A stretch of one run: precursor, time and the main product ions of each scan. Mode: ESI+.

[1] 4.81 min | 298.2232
130.0656/0.01 145.0534/0.01 158.0601/0.01 159.0692/0.23 160.0741/0.05 172.0763/0.32 173.0811/0.06 184.0759/0.03 185.0830/0.02 186.0926/0.03 198.0912/0.02 199.0992/0.01 296.2013/0.02 298.2188/1.00

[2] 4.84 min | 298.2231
146.0619/0.05 158.0606/0.04 159.0694/0.77 160.0737/0.16 172.0766/1.00 173.0809/0.22 183.0696/0.05 184.0768/0.10 185.0815/0.04 186.0904/0.08 198.0926/0.09 210.0892/0.05 212.1040/0.04 296.2003/0.14

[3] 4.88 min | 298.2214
159.0686/0.45 160.0745/0.08 172.0758/0.29 173.0813/0.11 175.0633/0.07 183.0704/0.10 184.0782/0.16 196.0743/0.11 198.0929/0.10 210.0941/0.23 211.0992/0.08 224.1073/0.09 296.2012/0.63 298.2181/1.00

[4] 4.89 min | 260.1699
93.0556/0.02 130.0639/0.05 146.0586/0.05 147.0698/0.13 175.0612/0.59 176.0637/0.09 186.0536/0.14 187.0539/0.04 188.0725/0.13 189.0901/0.02 200.8497/0.02 201.1027/0.02 258.1454/0.04 260.1673/1.00

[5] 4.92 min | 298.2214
146.0622/0.12 159.0687/0.34 160.0741/0.05 172.0780/0.17 184.0750/0.18 185.0778/0.08 186.0909/0.14 198.0919/0.06 201.0305/0.05 210.0968/0.09 211.0989/0.05 228.1352/0.05 296.2004/0.19 298.2188/1.00

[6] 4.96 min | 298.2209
159.0673/0.36 160.0743/0.03 168.0820/0.06 172.0764/0.24 173.0822/0.06 184.0753/0.17 185.0842/0.21 186.0932/0.02 196.0814/0.05 198.0905/0.04 210.0909/0.05 212.1115/0.03 296.1968/0.12 298.2180/1.00

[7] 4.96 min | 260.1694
146.0590/0.31 147.0651/0.13 159.0689/0.09 161.0488/0.13 175.0628/1.00 176.0667/0.61 178.0834/0.11 186.0623/0.31 187.1010/0.13 188.0730/0.41 189.0761/0.29 214.1333/0.18 234.9397/0.15 258.1462/0.12

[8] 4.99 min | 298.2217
146.0618/0.03 159.0686/0.37 168.0799/0.03 170.0610/0.02 172.0743/0.24 173.0843/0.07 184.0759/0.30 185.0859/0.21 186.0905/0.05 198.0873/0.05 211.0939/0.03 214.1144/0.03 296.2002/0.03 298.2173/1.00

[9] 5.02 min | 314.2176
146.0604/0.45 159.0652/0.50 172.0777/0.31 174.0571/0.13 175.0621/1.00 176.0678/0.18 184.0773/0.18 186.0559/0.12 188.0698/0.65 189.0765/0.22 198.0893/0.20 200.0761/0.12 202.0847/0.15 312.2262/0.52

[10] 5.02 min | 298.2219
146.0587/0.12 159.0691/0.79 160.0726/0.15 168.0820/0.13 172.0761/0.82 173.0838/0.26 183.0701/0.08 184.0757/1.00 185.0855/0.41 186.0879/0.26 196.0771/0.12 198.0902/0.26 212.1000/0.10 296.2014/0.32

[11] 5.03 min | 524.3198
153.1262/0.13 169.0537/0.11 171.1392/0.11 211.1330/0.82 245.0398/0.07 251.0832/0.09 252.0335/0.08 272.1519/0.07 287.1047/0.08 311.1206/0.07 357.1883/1.00 358.1875/0.10 381.2598/0.92 382.2607/0.07

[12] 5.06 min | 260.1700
104.0500/0.06 109.0633/0.07 146.0654/0.19 147.0678/0.20 159.0646/0.07 160.0738/0.06 175.0632/1.00 176.0727/0.17 186.0529/0.19 188.0680/0.27 189.0874/0.11 196.0808/0.07 239.2081/0.06 258.1537/0.19

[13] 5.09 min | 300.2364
146.0543/0.04 159.0674/0.44 160.0738/0.12 168.0823/0.04 170.0575/0.04 172.0756/0.33 173.0815/0.10 175.0621/0.06 184.0753/0.43 185.0834/0.32 186.0886/0.13 188.0740/0.03 198.0913/0.05 298.2161/1.00

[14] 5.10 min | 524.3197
153.1309/0.18 169.0494/0.08 171.1374/0.13 183.0958/0.11 189.1463/0.05 211.1324/0.46 227.0927/0.07 263.1125/0.07 305.1247/0.06 329.1561/0.05 357.1917/0.72 358.2007/0.10 381.2612/1.00 382.2706/0.10

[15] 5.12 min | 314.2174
146.0615/0.13 147.0667/0.16 158.0644/0.07 159.0694/0.39 172.0766/0.31 174.0580/0.15 175.0631/0.43 176.0708/0.13 184.0782/0.12 186.0831/0.12 188.0734/0.16 198.0887/0.14 312.2325/0.68 314.2136/1.00

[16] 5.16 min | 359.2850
79.0554/0.29 83.0838/0.24 93.0757/0.11 95.0829/0.09 97.0645/0.23 107.0863/0.13 109.1038/0.08 111.0803/0.11 135.1156/0.45 136.1183/0.09 153.1264/1.00 154.1329/0.11 171.1357/0.07 172.1375/0.08

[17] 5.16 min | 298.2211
159.0683/0.22 160.0745/0.02 168.0823/0.05 172.0768/0.14 173.0791/0.02 176.0735/0.01 184.0765/0.33 185.0825/0.17 186.0894/0.07 187.0947/0.01 198.0914/0.02 199.0970/0.01 228.1412/0.02 298.2180/1.00

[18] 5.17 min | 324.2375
94.0622/0.09 159.0685/0.29 160.0784/0.17 168.0831/0.09 172.0766/0.50 173.0803/0.12 183.0686/0.08 184.0767/0.32 185.0880/0.12 186.0892/0.20 190.0312/0.16 198.0898/0.45 199.0969/0.12 324.2338/1.00

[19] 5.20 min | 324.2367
146.0303/0.07 159.0737/0.28 160.0744/0.11 172.0751/0.45 173.0869/0.08 184.0715/0.32 185.0816/0.21 186.0920/0.12 190.0327/0.06 198.0930/0.46 199.0942/0.23 225.1166/0.06 256.1696/0.06 324.2322/1.00

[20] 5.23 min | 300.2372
130.0638/0.07 159.0676/1.00 160.0715/0.17 172.0752/0.70 173.0809/0.29 174.0913/0.07 175.0429/0.06 184.0753/0.37 185.0836/0.21 186.0908/0.32 187.0918/0.07 198.0858/0.08 224.1057/0.06 298.2144/0.79

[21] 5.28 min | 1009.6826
129.0567/0.06 135.1167/0.09 153.1286/0.58 154.1315/0.08 171.1398/1.00 172.1420/0.09 189.1506/0.37 190.1544/0.04 239.0927/0.07 257.1035/0.05 275.1135/0.06 293.1268/0.15 341.2697/0.13 359.2791/0.25

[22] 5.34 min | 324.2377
159.0688/0.20 160.0749/0.10 172.0755/0.44 173.0810/0.11 183.0652/0.07 184.0764/0.23 185.0832/0.20 186.0903/0.09 198.0925/0.33 199.0960/0.10 200.1046/0.04 210.0861/0.04 212.1058/0.04 324.2335/1.00

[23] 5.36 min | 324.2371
159.0685/0.56 160.0741/0.18 168.0805/0.07 172.0759/1.00 173.0851/0.20 183.0708/0.14 184.0760/0.34 185.0782/0.15 186.0914/0.21 198.0925/0.50 199.0995/0.10 200.1014/0.07 210.0987/0.06 224.1055/0.06

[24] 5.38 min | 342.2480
159.0666/0.68 160.0766/0.11 161.1134/0.08 163.0528/0.07 172.0794/0.19 184.0811/0.17 186.0571/0.11 188.0731/0.07 196.0793/0.09 228.1375/0.12 268.1610/0.07 324.2315/0.11 340.2286/0.32 342.2466/1.00

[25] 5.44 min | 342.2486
159.0662/0.31 172.0764/0.38 175.0697/0.16 183.0685/0.07 184.0645/0.10 186.0509/0.16 198.0900/0.11 199.0935/0.07 210.0936/0.13 240.2354/0.07 252.1459/0.07 324.2315/0.12 340.2241/0.25 342.2442/1.00

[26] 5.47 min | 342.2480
159.0689/0.97 162.0533/0.68 172.0750/0.91 173.0750/0.27 175.0625/0.80 176.0697/0.69 186.0827/0.88 188.0700/1.00 196.0807/0.45 200.0691/0.29 228.1407/0.31 268.1610/0.42 324.2286/0.76 340.2306/0.88

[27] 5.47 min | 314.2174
132.0630/0.23 143.0853/0.18 146.0587/0.29 147.0675/0.20 174.0549/0.20 175.0641/1.00 176.0646/0.29 186.0533/0.66 188.0699/0.57 192.0677/0.18 197.0822/0.18 230.1573/0.18 254.1534/0.22 260.0608/0.20

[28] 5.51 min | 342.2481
146.0621/0.05 159.0657/0.17 160.0759/0.12 172.0825/0.15 174.0494/0.08 176.0763/0.08 186.0957/0.07 187.0920/0.05 189.0676/0.05 198.0950/0.08 215.0860/0.05 224.1060/0.06 324.2348/0.06 342.2447/1.00

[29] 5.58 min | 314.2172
104.0437/0.22 117.0528/0.21 120.0438/0.17 172.0785/0.17 174.0490/0.14 175.0606/1.00 176.0561/0.16 186.0551/0.62 188.0663/0.56 189.0732/0.21 202.1002/0.18 260.0578/0.20 266.1918/0.15 296.3234/0.14

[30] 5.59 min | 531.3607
93.0684/0.11 95.0847/0.15 97.0641/0.10 133.1006/0.08 135.1160/0.38 137.1332/0.46 153.1270/1.00 161.1328/0.52 162.1293/0.08 171.1378/0.63 172.1377/0.08 179.1435/0.33 181.1540/0.09 199.1687/0.12

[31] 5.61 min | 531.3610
95.0864/0.19 97.0646/0.13 109.0988/0.09 115.0752/0.09 135.1178/0.24 137.1309/0.13 153.1279/1.00 155.1478/0.09 161.1341/0.32 163.1465/0.32 171.1380/0.38 179.1432/0.26 181.1586/0.32 199.1684/0.29

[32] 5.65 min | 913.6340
169.0456/0.03 211.1314/0.08 237.1425/0.02 357.1914/0.07 358.1947/0.02 381.2484/0.04 385.2143/0.04 409.2902/0.12 410.2916/0.03 553.3323/0.11 554.3370/0.07 555.3479/1.00 556.3504/0.28 557.3464/0.04

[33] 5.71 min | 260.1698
130.0693/0.06 146.0584/0.07 147.0702/0.15 159.0651/0.05 162.0534/0.08 175.0649/0.75 176.0723/0.08 186.0542/0.08 187.0570/0.09 188.0739/0.07 202.0890/0.07 244.1720/0.06 258.1490/0.14 260.1666/1.00

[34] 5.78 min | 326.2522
121.0450/0.26 137.0018/0.28 147.0345/0.25 159.0640/0.45 160.0764/0.33 172.0762/0.77 184.0732/1.00 185.0837/0.53 186.1171/0.37 189.0415/0.31 237.1240/0.28 289.1404/0.28 291.1490/0.21 324.2509/0.40

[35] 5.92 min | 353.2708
159.0700/0.45 161.1379/0.34 172.0748/1.00 173.0904/0.25 185.0834/0.38 198.0949/0.50 214.1288/0.31 256.1636/0.22

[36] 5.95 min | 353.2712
126.1177/0.41 172.0765/1.00 173.0798/0.59 198.1035/0.46 235.0567/0.39 312.2241/0.35 339.2291/0.54

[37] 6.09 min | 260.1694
131.0473/0.12 146.0623/0.25 147.0703/0.12 159.0414/0.12 161.0492/0.12 173.0839/0.11 175.0637/1.00 176.0691/0.28 186.0707/0.15 187.0614/0.10 188.0714/0.19 189.0740/0.15 214.0965/0.12 252.9585/0.12

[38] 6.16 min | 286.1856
146.0555/0.14 147.0769/0.07 172.0704/0.08 174.0531/0.09 175.0645/0.69 176.0611/0.09 186.0568/1.00 187.0620/0.12 188.0700/0.25 198.0858/0.09 200.0757/0.09 201.0787/0.14 216.1002/0.09 284.3349/0.09

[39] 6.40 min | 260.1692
92.0633/0.04 145.0847/0.03 146.0583/0.04 147.0735/0.03 149.8838/0.05 175.0629/0.30 176.0641/0.08 186.0544/0.05 187.0607/0.08 188.0730/0.10 189.0842/0.03 200.0996/0.04 258.1426/0.05 260.1652/1.00

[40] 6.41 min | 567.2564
117.0318/0.08 172.0697/0.10 179.1476/0.08 191.1848/0.10 207.0383/0.10 254.1628/0.11 294.0605/1.00 295.0691/0.18 296.0619/0.09 314.2764/0.08 327.2094/0.09 554.3406/0.10 565.3349/0.08

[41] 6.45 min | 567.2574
163.1454/0.11 179.1816/0.07 236.0537/0.07 238.0262/0.08 238.1442/0.09 265.2508/0.19 267.0235/0.19 267.2527/0.08 268.1913/0.09 294.0578/1.00 295.0618/0.14 345.1587/0.10 526.2370/0.07 563.8654/0.08

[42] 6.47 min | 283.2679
83.0860/0.12 91.0571/0.12 107.0953/0.07 146.0615/0.07 147.0671/0.14 174.0571/0.08 175.0624/0.37 185.8158/0.04 186.0558/1.00 188.0682/0.28 202.1018/0.07 205.1990/0.07 258.1620/0.09

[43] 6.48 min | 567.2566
247.2352/0.10 253.0059/0.05 265.2561/0.06 266.0619/0.06 267.2531/0.04 283.2586/0.04 294.0592/1.00 295.0638/0.26 326.0346/0.04 396.7758/0.04 523.2643/0.04 524.2480/0.06 547.3100/0.05 567.2481/0.39

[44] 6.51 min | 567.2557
135.1132/0.06 153.1641/0.06 167.1398/0.06 181.1639/0.06 195.1811/0.06 247.2408/0.16 251.0438/0.05 265.2525/0.18 294.0606/1.00 295.0650/0.31 309.2247/0.05 324.9205/0.05 340.1225/0.06 564.3831/0.06

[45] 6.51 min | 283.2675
93.0734/0.16 106.0561/0.17 135.1132/0.15 146.0651/0.16 147.0850/0.15 149.1304/0.27 170.1029/0.17 172.0766/0.19 174.0556/0.33 175.0609/0.54 186.0508/1.00 188.0697/0.37 202.0891/0.29 226.0977/0.30

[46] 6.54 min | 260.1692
117.0599/0.03 119.0753/0.04 146.0616/0.19 147.0699/0.07 173.0753/0.04 175.0632/0.52 176.0675/0.12 188.0684/0.22 199.0650/0.03 200.1096/0.05 202.0857/0.07 210.1138/0.04 258.1509/0.08 260.1679/1.00

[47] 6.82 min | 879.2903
116.0546/0.07 128.1443/0.05 172.1181/0.24 173.1258/0.03 226.9491/0.02 269.0289/0.02 286.0334/0.04 287.0414/0.02 288.0361/0.06 471.1049/1.00 472.1066/0.18 473.1046/0.40 474.0992/0.06 475.1041/0.06

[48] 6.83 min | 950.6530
286.0596/0.01 286.1812/1.00 287.1859/0.15 288.1967/0.61 289.2003/0.13 290.2024/0.02 439.3551/0.01 537.3903/0.01 538.4014/0.02

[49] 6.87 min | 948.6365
203.1325/0.01 284.2013/0.01 286.1806/1.00 287.1850/0.16 288.1961/0.75 289.1995/0.07 290.1947/0.02 344.3794/0.01 537.3923/0.02 597.1133/0.01

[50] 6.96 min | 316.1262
123.0799/0.15 128.0075/0.16 138.0555/0.12 146.0620/0.10 173.9820/0.13 175.0544/0.15 176.0733/0.13 188.0735/0.10 234.1198/0.11 246.0495/0.14 260.0552/0.38 262.0575/0.12 314.2096/1.00 316.1247/0.21

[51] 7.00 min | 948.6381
283.1561/0.01 286.1808/1.00 287.1832/0.22 288.1964/0.70 289.1991/0.14 290.1961/0.02 390.0393/0.01

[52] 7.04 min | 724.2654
279.1091/0.01 359.0493/0.03 383.1430/0.01 399.0852/0.01 496.2843/0.01 627.1595/0.02 667.1968/0.02 683.2315/0.18 684.2372/0.06 685.2344/0.08 685.4391/1.00 686.2337/0.03 686.4385/0.33 687.4489/0.02

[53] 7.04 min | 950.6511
240.9086/0.01 284.1982/0.01 286.1823/1.00 286.3126/0.01 287.1838/0.24 288.1962/0.87 289.2008/0.15

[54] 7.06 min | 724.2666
241.1859/0.01 335.0367/0.01 439.2107/0.02 551.3352/0.01 607.3906/0.02 667.2128/0.03 683.2357/0.21 684.2364/0.04 685.2336/0.08 685.4396/1.00 686.2418/0.02 686.4400/0.36 687.4516/0.02 703.4479/0.02

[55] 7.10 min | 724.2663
495.2646/0.01 551.3229/0.01 607.3939/0.02 627.1673/0.01 667.2029/0.02 669.2009/0.01 675.3458/0.01 683.2336/0.16 684.2386/0.05 685.2356/0.08 685.4382/1.00 686.4435/0.28 687.4556/0.02 703.4464/0.01

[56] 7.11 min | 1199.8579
537.3981/1.00 538.4019/0.25 539.4006/0.07 540.4033/0.02 577.3369/0.06 578.3383/0.03 579.3312/0.02 685.4427/0.11 686.4416/0.05

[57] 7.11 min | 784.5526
122.0964/1.00 123.0966/0.14 124.0869/0.07 244.1750/0.09 393.3418/0.05 394.3205/0.12 439.1970/0.06 495.2776/0.07 663.4485/0.09 685.4545/0.12

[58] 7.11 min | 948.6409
284.1954/0.02 286.1831/1.00 287.1848/0.22 287.7303/0.01 288.1965/0.51 289.2025/0.13 433.3789/0.01 538.4198/0.01 652.9572/0.01 772.2660/0.01

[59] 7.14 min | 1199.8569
537.3962/1.00 538.3984/0.26 539.3994/0.08 540.3981/0.02 685.4377/0.15 686.4407/0.06 687.4423/0.02

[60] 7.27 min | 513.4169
176.0738/1.00 232.7862/0.93 294.0166/0.70 312.3042/0.77 368.3580/0.83 457.2638/0.63 469.3506/0.73 510.3086/0.80 510.8442/0.87 511.5039/0.90

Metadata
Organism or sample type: Pseudomonas aeruginosa
Instrument: microTOF LC
Preparation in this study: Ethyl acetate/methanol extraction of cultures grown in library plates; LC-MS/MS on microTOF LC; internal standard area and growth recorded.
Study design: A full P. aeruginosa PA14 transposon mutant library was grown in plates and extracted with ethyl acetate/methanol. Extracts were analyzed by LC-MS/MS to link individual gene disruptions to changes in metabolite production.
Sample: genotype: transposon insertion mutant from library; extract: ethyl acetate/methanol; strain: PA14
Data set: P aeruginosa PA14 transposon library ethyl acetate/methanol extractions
